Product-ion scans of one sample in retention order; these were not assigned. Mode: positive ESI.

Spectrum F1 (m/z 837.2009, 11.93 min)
peak_mz,rel. int.
158.9688,3
167.0556,14
168.0605,4
225.0427,7
226.9554,20
227.0408,4
239.0971,17
240.0970,7
241.0940,8
268.9874,2
281.0567,4
285.0054,6
286.0184,3
294.9429,3
299.0619,21
300.0648,12
301.0634,6
302.0638,4
303.0192,3
355.0690,18
356.0715,13
357.0662,17
358.0668,7
359.0286,9
359.0640,3
360.0375,5
361.0292,6
373.0820,3
415.0377,4
416.0386,5
417.0243,3
420.9799,3
430.0890,3
430.9164,3
431.1018,4
837.1982,100

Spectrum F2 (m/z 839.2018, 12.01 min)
peak_mz,rel. int.
158.9472,7
158.9702,13
162.0466,3
167.0619,4
174.9513,3
226.0468,5
226.8982,4
226.9526,69
227.9526,8
239.0939,12
249.0162,3
282.0310,3
299.0323,3
299.0656,12
300.0279,3
300.0696,7
301.0530,5
355.0406,4
355.0853,4
356.0714,6
357.0699,6
358.0734,8
361.0321,4
362.9315,12
421.9738,3
430.8455,4
430.9045,10
566.8751,3
634.8452,3
686.1006,3
836.6454,3
836.9299,4
837.0678,9
837.1987,100
839.2012,68

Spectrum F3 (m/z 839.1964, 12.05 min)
peak_mz,rel. int.
158.9637,16
167.0580,6
200.9289,4
226.9003,7
226.9519,100
227.9507,5
239.0858,6
240.0973,6
241.0828,4
294.9361,15
295.0591,4
298.0164,4
299.0647,7
300.0591,6
313.9929,4
357.0495,4
359.0305,8
359.0746,4
361.0123,7
362.9251,20
390.9562,4
416.9185,4
416.9615,4
417.0370,4
430.9073,9
498.9136,7
521.0697,4
566.3411,4
566.8709,5
837.1929,51
839.1935,53

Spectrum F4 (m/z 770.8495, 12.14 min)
peak_mz,rel. int.
158.9661,24
200.9517,4
216.9260,2
226.9021,6
226.9521,100
227.9640,7
270.9693,3
292.8856,2
294.9420,16
362.9205,11
371.1548,3
430.9156,3

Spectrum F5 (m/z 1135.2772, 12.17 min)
peak_mz,rel. int.
158.9678,13
162.0604,7
200.9482,11
216.9180,7
226.9513,54
242.9480,7
243.9350,8
270.9730,7
294.9363,14
336.0421,6
352.8911,9
362.9256,14
381.2709,6
437.8917,7
451.0560,6
456.8095,6
456.8642,7
498.9203,6
511.9776,6
557.8510,7
592.8222,6
624.8726,5
625.8373,6
658.8469,7
667.4652,6
796.7801,7
808.4844,15
864.7066,6
868.4765,5
985.7841,6
1133.0140,6
1133.2565,81
1135.2797,100

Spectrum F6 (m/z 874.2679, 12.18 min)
peak_mz,rel. int.
104.1089,7
158.9673,27
164.9265,5
191.0127,5
192.9363,5
200.9644,9
226.8895,7
226.9515,100
227.9577,9
243.9465,11
249.0469,6
250.9641,5
258.9821,5
270.9814,8
294.9333,7
297.0800,9
302.9275,5
328.9142,5
362.9266,20
363.9342,5
378.9228,8
379.9252,16
404.9160,6
420.8906,5
430.9046,6
488.2325,6
526.2470,7
530.7487,5
626.5843,6
709.7844,5
772.4519,5
808.1995,5
808.4893,25
809.5015,18

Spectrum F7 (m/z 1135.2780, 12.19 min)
peak_mz,rel. int.
158.9636,22
216.9216,7
226.0547,4
226.9526,93
243.9371,5
269.0986,4
294.9460,9
317.8994,4
336.0221,5
336.0745,6
336.9057,6
352.8951,7
362.9247,23
430.9144,16
498.8676,7
556.8604,6
594.8013,4
624.8564,5
658.8319,5
693.8293,6
808.4539,6
808.5030,8
834.5175,5
1133.2701,82
1133.3768,7
1135.2754,100

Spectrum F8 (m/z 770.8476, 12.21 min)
peak_mz,rel. int.
158.9645,16
226.8996,3
226.9510,100
227.9583,4
294.9387,8
362.9224,16
430.9064,10
498.9087,3

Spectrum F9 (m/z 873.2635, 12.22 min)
peak_mz,rel. int.
146.9849,4
158.9325,3
158.9654,27
200.9438,2
226.8823,5
226.9513,100
227.9561,3
228.9596,5
294.9391,6
295.9519,2
297.0778,2
336.9234,4
362.8580,2
362.9244,26
363.9173,4
422.8720,2
430.9117,35
498.8957,13
566.8944,6
634.8669,4
702.8427,5
770.8350,5
808.4313,3
808.4812,9
809.5107,3
838.7909,2

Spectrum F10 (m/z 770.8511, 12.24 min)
peak_mz,rel. int.
158.9654,16
226.9523,100
227.9562,4
294.9360,4
362.9213,17
430.9082,9

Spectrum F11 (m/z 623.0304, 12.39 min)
peak_mz,rel. int.
204.9788,5
247.9278,6
269.9203,7
274.9299,5
289.9417,8
289.9884,5
290.9283,6
291.9384,5
311.9465,5
312.9314,6
329.9603,11
331.9525,15
333.9445,6
349.9633,6
351.9547,11
352.9496,7
354.9344,6
393.9680,33
395.9623,6
413.9378,5
413.9727,10
415.9369,5
415.9701,12
416.9609,9
455.9896,22
456.9698,5
457.9735,9
475.9958,31
477.9867,43
478.9909,9
539.8991,10
540.0054,93
541.0040,9
558.0177,37
559.0165,6
623.0293,100

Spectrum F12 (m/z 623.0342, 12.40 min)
peak_mz,rel. int.
212.9169,5
245.9357,6
267.9441,5
269.9420,7
287.9436,8
289.9459,9
290.9039,4
290.9306,8
291.9346,6
292.9322,6
329.9648,10
331.9570,16
333.9519,6
351.9519,11
353.9591,8
373.9544,9
391.9734,9
393.9633,17
394.9781,6
395.9596,8
413.9724,16
415.9704,11
416.9619,5
435.9877,4
455.9909,28
457.9767,6
475.9217,4
475.9923,20
476.9842,4
477.9897,49
479.0011,8
540.0055,100
541.0121,16
558.0179,42
559.0256,6
623.0370,75

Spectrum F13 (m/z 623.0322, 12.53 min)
peak_mz,rel. int.
168.0037,3
245.9418,5
247.9375,5
269.9406,5
287.9449,5
288.9333,3
289.9455,5
290.0106,3
290.9280,4
291.9369,4
329.9568,6
331.9485,14
333.9501,5
351.9586,10
352.9425,5
353.9532,5
371.9687,4
373.9685,5
391.9751,6
393.9182,4
393.9691,27
395.9643,5
413.9758,14
415.9760,12
455.9853,20
457.9842,5
475.9933,24
477.9880,40
478.9874,6
494.0092,4
539.8867,5
540.0040,100
541.0081,11
558.0172,29
559.0228,4
623.0305,75

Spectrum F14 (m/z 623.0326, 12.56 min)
peak_mz,rel. int.
125.9949,7
245.9374,4
247.9380,5
248.9837,3
269.9391,4
274.9366,6
287.9433,5
289.9385,10
290.9341,5
291.9367,6
292.9279,4
309.9509,4
329.9569,4
331.9578,15
333.9496,5
351.9587,13
353.9513,6
373.9678,5
393.9712,25
395.9666,4
413.9730,12
415.9703,15
416.9399,3
416.9608,4
455.9857,21
457.9806,9
475.9945,26
476.9994,3
477.9889,42
478.9776,5
496.0034,4
540.0065,100
541.0059,13
558.0154,38
558.9966,4
623.0349,85

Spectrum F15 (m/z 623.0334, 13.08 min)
peak_mz,rel. int.
125.9946,4
204.9765,4
247.9339,3
287.9455,5
289.9446,7
290.9244,4
291.9371,6
311.9528,5
329.9592,4
331.9553,15
333.9464,4
349.9605,3
351.9645,10
352.9468,4
353.9553,4
371.9711,3
373.9680,4
391.9725,3
393.9717,27
395.9714,4
413.9768,17
415.9719,14
455.9871,21
457.9859,7
475.9933,22
477.9899,40
478.9792,4
540.0052,100
541.0066,13
558.0181,35
559.0146,4
602.0315,4
623.0317,88

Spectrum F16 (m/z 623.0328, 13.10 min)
peak_mz,rel. int.
125.9953,4
204.9786,3
245.9376,5
269.9374,5
274.9409,3
287.9491,3
289.9412,7
290.9324,4
291.9398,4
292.9263,4
309.9529,4
329.9579,4
331.9539,16
333.9530,7
351.9587,9
352.9442,3
353.9544,3
371.9685,4
373.9608,3
391.9738,3
393.9707,24
395.9672,4
413.9779,17
415.9709,15
416.9598,4
455.9870,19
457.9836,6
475.9930,23
477.9902,40
478.9811,4
494.0008,4
540.0056,100
541.0107,12
558.0159,25
559.0203,4
623.0327,72

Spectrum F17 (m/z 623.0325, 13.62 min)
peak_mz,rel. int.
125.9965,4
245.9401,3
247.9366,3
267.9476,3
269.9391,5
287.9494,6
289.9439,6
290.0043,3
290.9260,3
291.9361,5
311.9509,4
329.9576,5
331.9550,14
333.9466,3
351.9594,7
352.9465,4
353.9602,6
354.9400,4
373.9673,5
393.9690,25
395.9666,7
413.9765,15
415.9684,15
416.9541,3
455.9873,17
457.9828,7
475.9927,23
477.9889,37
478.9859,6
496.0043,3
540.0046,100
541.0076,11
558.0154,31
559.0148,5
602.0348,4
623.0325,78

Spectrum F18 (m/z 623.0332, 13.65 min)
peak_mz,rel. int.
125.9924,4
204.9750,5
245.9362,4
247.9339,3
269.9404,5
287.9490,6
289.9422,9
290.9318,6
291.9397,9
292.9266,5
309.9559,4
329.9550,5
331.9537,16
333.9519,5
351.9623,8
352.9485,4
353.9528,6
371.9712,4
393.9724,24
395.9667,5
413.9777,17
414.9556,3
415.9720,16
416.9582,4
455.9833,20
457.9784,9
475.9925,26
477.0009,3
477.9878,45
478.9904,6
494.0027,3
540.0056,100
541.0071,14
558.0136,38
559.0083,3
623.0319,88

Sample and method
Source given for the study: animalia
Instrument: maXis
Preparation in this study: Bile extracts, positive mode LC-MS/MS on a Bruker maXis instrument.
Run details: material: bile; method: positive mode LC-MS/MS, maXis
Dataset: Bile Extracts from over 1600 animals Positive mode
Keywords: Bile Acids, Animals, Bile Salts
